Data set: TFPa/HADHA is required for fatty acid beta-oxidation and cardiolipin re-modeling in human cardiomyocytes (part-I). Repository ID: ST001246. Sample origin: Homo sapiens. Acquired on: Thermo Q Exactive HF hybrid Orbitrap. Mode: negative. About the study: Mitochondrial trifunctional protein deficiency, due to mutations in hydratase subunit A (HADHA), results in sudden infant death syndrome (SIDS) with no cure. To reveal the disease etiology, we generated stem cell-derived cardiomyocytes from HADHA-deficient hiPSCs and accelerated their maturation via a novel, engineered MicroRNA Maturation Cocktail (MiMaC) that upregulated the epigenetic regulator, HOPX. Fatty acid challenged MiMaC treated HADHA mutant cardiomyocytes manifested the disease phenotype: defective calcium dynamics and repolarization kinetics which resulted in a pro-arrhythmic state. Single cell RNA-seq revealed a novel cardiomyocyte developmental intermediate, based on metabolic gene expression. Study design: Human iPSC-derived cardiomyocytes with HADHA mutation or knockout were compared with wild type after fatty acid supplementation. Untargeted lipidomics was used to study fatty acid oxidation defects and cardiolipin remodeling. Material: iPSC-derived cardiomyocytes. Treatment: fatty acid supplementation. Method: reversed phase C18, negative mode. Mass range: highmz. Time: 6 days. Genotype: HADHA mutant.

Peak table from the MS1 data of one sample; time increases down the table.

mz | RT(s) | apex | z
1665.1961 | 310 | 4.4e4 | 1
1721.1801 | 310 | 2.7e4 | -
1641.1767 | 310 | 2.4e4 | -
1697.1322 | 310 | 1.9e4 | 1
1723.1711 | 310 | 1.5e4 | -
1596.1696 | 310 | 1.2e5 | -
1624.1582 | 310 | 1.1e5 | 1
1678.2039 | 310 | 7.4e4 | 1
1618.1904 | 310 | 6.7e4 | 1
1531.1139 | 310 | 6.5e4 | -
1614.1586 | 310 | 5.9e4 | -
1650.1764 | 310 | 5.5e4 | 1
1657.1491 | 310 | 3.7e4 | -
1615.1387 | 310 | 3.5e4 | -
1725.1959 | 310 | 3.4e4 | 1
1704.1776 | 310 | 3.1e4 | 1
1255.7893 | 310 | 2.9e4 | 1
1484.0961 | 310 | 2.8e4 | -
1718.1878 | 310 | 2.5e4 | 1
1722.1798 | 310 | 2.3e4 | -
1592.1591 | 310 | 2.2e4 | 1
1686.2019 | 310 | 2.1e4 | 1
1692.1844 | 310 | 2.0e4 | 1
1747.1933 | 310 | 2.0e4 | -
1690.1758 | 310 | 1.6e4 | -
1667.1785 | 310 | 1.5e4 | -
1570.1520 | 311 | 6.0e4 | 1
1699.1829 | 311 | 2.9e4 | 1
1681.1418 | 311 | 2.3e4 | 1
1577.0579 | 311 | 1.8e4 | -
1659.1664 | 311 | 1.5e4 | -
1568.1697 | 311 | 5.5e4 | 1
1683.1856 | 311 | 5.5e4 | 1
1614.1185 | 311 | 4.4e4 | 1
1543.1428 | 311 | 2.1e4 | -
1554.1462 | 311 | 1.7e4 | 1
1594.1834 | 312 | 1.1e5 | 1
1535.0362 | 312 | 5.0e4 | 1
1588.0908 | 312 | 4.7e4 | 1
1510.0195 | 312 | 4.3e4 | 1
